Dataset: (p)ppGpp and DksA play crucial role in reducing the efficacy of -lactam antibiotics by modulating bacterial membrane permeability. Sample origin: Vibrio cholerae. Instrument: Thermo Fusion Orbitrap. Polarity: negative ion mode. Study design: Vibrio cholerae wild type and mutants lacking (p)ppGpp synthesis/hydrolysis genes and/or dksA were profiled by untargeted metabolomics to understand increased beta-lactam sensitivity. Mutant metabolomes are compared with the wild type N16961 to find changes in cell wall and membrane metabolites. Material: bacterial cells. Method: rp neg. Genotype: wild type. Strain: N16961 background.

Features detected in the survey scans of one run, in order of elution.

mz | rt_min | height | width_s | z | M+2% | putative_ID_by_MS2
282.0845 | 3.94 | 1.7e6 | 7 | 1 | - |
350.0719 | 3.94 | 1.8e5 | 7 | - | - |
328.0900 | 3.94 | 1.6e5 | 7 | - | - | C11H14N5O7-
345.0802 | 3.94 | 9.9e4 | 7 | - | - |
318.0612 | 3.94 | 7.6e4 | 7 | - | - |
131.0348 | 4.03 | 6.1e4 | 7 | - | - |
96.9694 | 4.03 | 4.2e4 | 74 | - | - |
119.9468 | 4.06 | 4.3e4 | 25 | - | - |
190.9284 | 4.09 | 1.8e5 | 425 | - | - |
203.0561 | 4.09 | 1.7e5 | 7 | - | - | C8H11O6-
478.1139 | 4.09 | 6.1e4 | 14 | 1 | 6 |
188.0928 | 4.12 | 1.2e5 | 7 | - | - |
374.0872 | 4.12 | 6.4e4 | 9 | - | - | C12H17N5O7P-
127.0399 | 4.21 | 1.0e5 | 7 | - | - |
462.0670 | 4.24 | 1.7e5 | 11 | 1 | - | C14H18N5O11P [M-H]-
185.0455 | 4.24 | 6.2e4 | 7 | - | - |
101.0242 | 4.24 | 3.8e4 | 48 | - | - |
167.0349 | 4.27 | 5.1e4 | 5 | - | - |
261.0552 | 4.30 | 1.9e5 | 7 | - | - | C9H13N2O5S-
595.6639 | 4.33 | 1.5e6 | 9 | 2 | - |
606.6549 | 4.33 | 1.3e5 | 9 | 2 | - |
622.1195 | 4.33 | 1.1e5 | 9 | 2 | - |
283.0686 | 4.33 | 9.6e4 | 7 | - | - |
617.6460 | 4.33 | 4.1e4 | 9 | 2 | - |
274.0934 | 4.39 | 1.7e6 | 5 | 1 | - | C11H16NO7-
260.0777 | 4.39 | 3.7e5 | 5 | 1 | - |
342.0808 | 4.39 | 1.3e5 | 5 | - | - | C12H17NNaO9-
242.0671 | 4.39 | 1.1e5 | 5 | - | - |
316.1515 | 4.39 | 6.6e4 | 5 | - | - |
337.0891 | 4.39 | 5.8e4 | 7 | - | - |
282.0597 | 4.39 | 5.2e4 | 5 | - | - |
206.9727 | 4.42 | 1.0e5 | 351 | - | - |
117.0192 | 4.45 | 3.8e4 | 25 | - | - |
119.9468 | 4.48 | 4.5e4 | 12 | - | - |
477.1728 | 4.53 | 2.7e5 | 7 | - | - |
102.9566 | 4.53 | 5.8e4 | 42 | - | - |
215.8685 | 4.53 | 3.6e4 | 122 | - | - |
287.0886 | 4.56 | 1.1e5 | 7 | - | - | C11H15N2O7-
304.0788 | 4.56 | 4.2e4 | 7 | - | - |
122.0246 | 4.56 | 4.1e4 | 9 | - | - |
258.9160 | 4.56 | 3.9e4 | 452 | - | - |
132.8677 | 4.62 | 5.7e4 | 81 | - | - |
102.9566 | 4.68 | 5.5e4 | 7 | - | - |
102.9566 | 4.83 | 5.8e4 | 25 | - | - |
119.9468 | 4.89 | 4.9e4 | 32 | - | - |
96.9599 | 4.89 | 4.2e4 | 19 | - | - |
218.1034 | 4.92 | 7.8e5 | 5 | 1 | - |
185.0455 | 4.95 | 1.4e6 | 7 | 1 | - | C8H9O5-
141.0556 | 4.95 | 8.9e5 | 7 | - | - | C7H9O3-
97.0657 | 4.95 | 5.9e5 | 5 | 1 | - |
207.0275 | 4.95 | 3.4e5 | 5 | - | - |
187.8609 | 4.95 | 1.9e5 | 65 | 1 | 73 |
160.8419 | 4.95 | 1.8e5 | 85 | 1 | 93 |
275.0151 | 4.95 | 9.8e4 | 5 | - | - |
270.0233 | 4.95 | 5.6e4 | 5 | - | - |
164.8360 | 4.95 | 5.4e4 | 71 | - | - |
393.0806 | 4.95 | 5.2e4 | 5 | - | - |
284.9705 | 4.95 | 4.4e4 | 5 | - | - |
117.0191 | 4.95 | 3.6e4 | 14 | - | - |
93.0077 | 5.04 | 5.9e4 | 73 | - | - |
82.9717 | 5.07 | 4.3e4 | 163 | - | - |
101.0242 | 5.07 | 3.9e4 | 35 | - | - |
324.0951 | 5.12 | 2.1e6 | 7 | 1 | - | C12H14N5O6-
392.0826 | 5.12 | 2.6e5 | 5 | 1 | - | C13H15N5NaO8-
387.0908 | 5.12 | 1.2e5 | 5 | - | - |
370.1006 | 5.12 | 1.2e5 | 5 | - | - | C13H16N5O8-
360.0719 | 5.12 | 9.7e4 | 5 | - | - | C12H15ClN5O6-
409.0728 | 5.12 | 4.6e4 | 5 | - | - |
382.0539 | 5.12 | 4.0e4 | 5 | - | - | C12H14ClN5NaO6-
717.2952 | 5.15 | 6.0e5 | 7 | 1 | - | C29H45N6O15-
532.2627 | 5.15 | 9.1e4 | 5 | 1 | - | C22H38N5O10-
739.2774 | 5.15 | 8.5e4 | 7 | 1 | - | C29H44N6NaO15-
256.9553 | 5.15 | 6.1e4 | 287 | 1 | 5 |
309.0842 | 5.18 | 1.3e6 | 7 | 1 | - | C12H13N4O6-
149.0276 | 5.18 | 5.2e5 | 7 | - | - |
377.0717 | 5.18 | 1.3e5 | 5 | - | - | C13H14N4NaO8-
372.0798 | 5.18 | 6.1e4 | 5 | - | - |
345.0609 | 5.18 | 3.9e4 | 5 | - | - |
96.9599 | 5.18 | 3.7e4 | 11 | - | - |
119.9468 | 5.24 | 4.6e4 | 11 | - | - |
117.0191 | 5.24 | 3.6e4 | 28 | - | - |
117.0555 | 5.27 | 7.5e4 | 9 | - | - |
122.0246 | 5.27 | 4.7e4 | 41 | - | - |
145.0505 | 5.33 | 7.3e4 | 9 | 1 | - |
221.9469 | 5.39 | 6.4e4 | 273 | - | - |
309.0843 | 5.45 | 4.4e4 | 11 | - | - |
132.8677 | 5.45 | 4.3e4 | 27 | - | - |
271.0702 | 5.45 | 3.9e4 | 7 | - | - |
271.1665 | 5.54 | 8.9e4 | 5 | - | - |
288.1567 | 5.54 | 5.0e4 | 5 | - | - |
128.0174 | 5.54 | 3.7e4 | 11 | - | - |
115.9205 | 5.54 | 3.6e4 | 23 | - | - |
119.9468 | 5.57 | 5.6e4 | 19 | - | - |
547.0639 | 5.57 | 4.0e4 | 9 | 2 | - |
342.0880 | 5.60 | 3.9e4 | 5 | - | - |
134.0471 | 5.63 | 3.6e4 | 305 | - | - | C5H4N5-
128.0174 | 5.65 | 6.2e4 | 7 | - | - |
101.0242 | 5.68 | 3.9e4 | 46 | - | - |
229.1558 | 5.83 | 4.1e4 | 7 | - | - |
129.0556 | 5.86 | 5.9e5 | 7 | 1 | - |
